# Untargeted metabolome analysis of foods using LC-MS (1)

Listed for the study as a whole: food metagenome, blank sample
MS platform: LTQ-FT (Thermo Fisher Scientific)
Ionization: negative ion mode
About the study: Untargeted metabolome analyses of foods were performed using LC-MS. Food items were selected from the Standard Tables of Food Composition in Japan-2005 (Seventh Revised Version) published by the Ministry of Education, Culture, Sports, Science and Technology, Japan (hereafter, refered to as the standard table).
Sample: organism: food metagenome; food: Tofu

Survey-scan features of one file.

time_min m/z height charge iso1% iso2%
60.15 690.522 2.4e4 - - -
60.15 789.162 1.9e4 - - -
60.19 1247.571 9.0e4 1 74 35
60.19 855.438 5.9e4 1 42 -
60.19 597.235 4.6e4 1 33 -
60.19 1231.576 2.2e4 2 102 -
60.19 927.496 2.2e4 1 48 -
60.19 613.810 1.8e4 - - -
60.23 1073.518 5.1e4 1 57 18
60.23 1053.529 3.9e4 1 57 16
60.23 1244.584 3.5e4 2 149 -
60.23 1354.611 3.3e4 2 124 -
60.23 1027.512 2.1e4 1 54 -
60.27 1043.507 1.6e4 1 70 -
60.27 513.252 1.6e4 2 52 -
60.48 1015.475 5.5e4 1 58 -
60.52 1361.638 2.5e4 1 88 39
60.59 725.447 5.7e4 1 49 10
60.59 723.431 4.6e4 1 48 -
60.59 1103.563 1.6e4 1 56 -
60.63 1071.538 1.8e4 2 87 -
60.67 857.454 4.2e4 1 50 16
60.70 1115.545 7.6e4 2 132 -
60.70 613.818 3.1e4 - - -
60.70 690.549 3.1e4 - - -
60.70 552.437 2.1e4 - - -
60.74 789.193 2.5e4 - - -
60.74 1482.641 2.3e4 1 58 -
60.74 424.955 1.7e4 - - -
60.74 1381.055 1.6e4 - - -
60.77 1412.637 8.5e4 2 137 -
60.77 1442.647 6.9e4 2 181 -
60.77 1419.579 6.7e4 2 146 -
60.77 1436.143 3.3e4 2 103 -
60.77 613.834 2.1e4 - - -
60.77 1124.128 2.0e4 - - -
60.77 1122.375 1.9e4 - - -
60.77 1125.886 1.8e4 - - -
60.80 1455.620 6.4e4 1 92 71
60.80 523.146 4.8e4 1 28 -
60.80 690.537 3.2e4 - - -
60.80 1405.564 2.8e4 1 72 31
60.80 1120.628 2.4e4 - - -
60.80 1451.636 2.3e4 1 83 33
60.80 1412.574 2.1e4 2 148 -
60.80 1127.650 2.0e4 - - -
60.80 1471.143 1.9e4 1 52 -
60.80 552.427 1.9e4 - - -
60.80 1471.645 1.6e4 1 34 -
60.80 424.948 1.6e4 - - -
60.84 690.526 2.4e4 - - -
60.84 789.178 2.2e4 - - -
60.84 613.803 2.1e4 - - -
60.93 1081.524 4.6e4 1 63 23
60.93 1243.578 4.1e4 2 91 -
60.97 838.508 2.9e4 1 38 -
60.97 1117.501 2.3e4 1 66 36
60.97 1289.583 2.2e4 1 65 25
60.97 1271.609 2.0e4 1 82 -
60.97 545.130 1.6e4 1 30 -
61.01 765.443 4.9e4 1 43 11
61.01 473.276 3.2e4 - - -
61.01 1177.557 2.0e4 2 112 -
61.05 1435.641 3.3e4 - - -
61.05 1346.618 2.9e4 2 137 -
61.05 1339.611 1.5e4 2 132 -
61.09 1359.590 5.4e4 1 83 32
61.09 1045.523 4.9e4 1 49 15
61.09 991.470 4.7e4 1 51 28
61.09 1370.122 2.3e4 1 37 -
61.12 1274.091 2.2e4 1 49 -
61.16 1273.528 1.9e4 1 96 48
61.20 779.423 9.3e4 1 38 9
61.20 1369.616 1.6e4 - - -
61.25 1419.647 6.3e4 1 72 32
61.25 971.488 5.0e4 1 52 14
61.25 1103.565 2.6e4 1 60 24
61.25 1408.651 2.0e4 1 40 -
61.29 1417.633 4.1e4 1 65 -
61.38 825.428 4.0e4 1 45 7
61.41 1004.517 3.6e4 1 37 11
61.45 1327.599 2.3e4 1 63 -
61.49 621.255 1.9e4 1 34 -
61.53 659.474 6.0e4 1 37 7
61.67 897.450 3.3e4 1 51 15
61.71 991.470 1.6e4 1 58 33
61.76 515.286 2.4e4 1 31 -
61.76 983.488 1.7e4 1 58 14
61.80 1317.615 4.4e4 1 72 24
61.80 937.482 3.3e4 1 56 19
61.80 1161.535 2.9e4 1 61 23
61.80 597.125 2.6e4 1 27 -
61.80 956.496 2.2e4 1 24 -
61.83 1271.610 2.6e4 1 71 -
61.83 1331.630 2.4e4 1 62 34
61.83 1273.588 1.8e4 - - -
61.87 1083.541 2.2e4 1 65 -
61.91 1015.477 1.8e4 1 66 -
61.96 1477.652 2.0e4 1 66 30
61.99 271.061 3.0e4 1 14 -
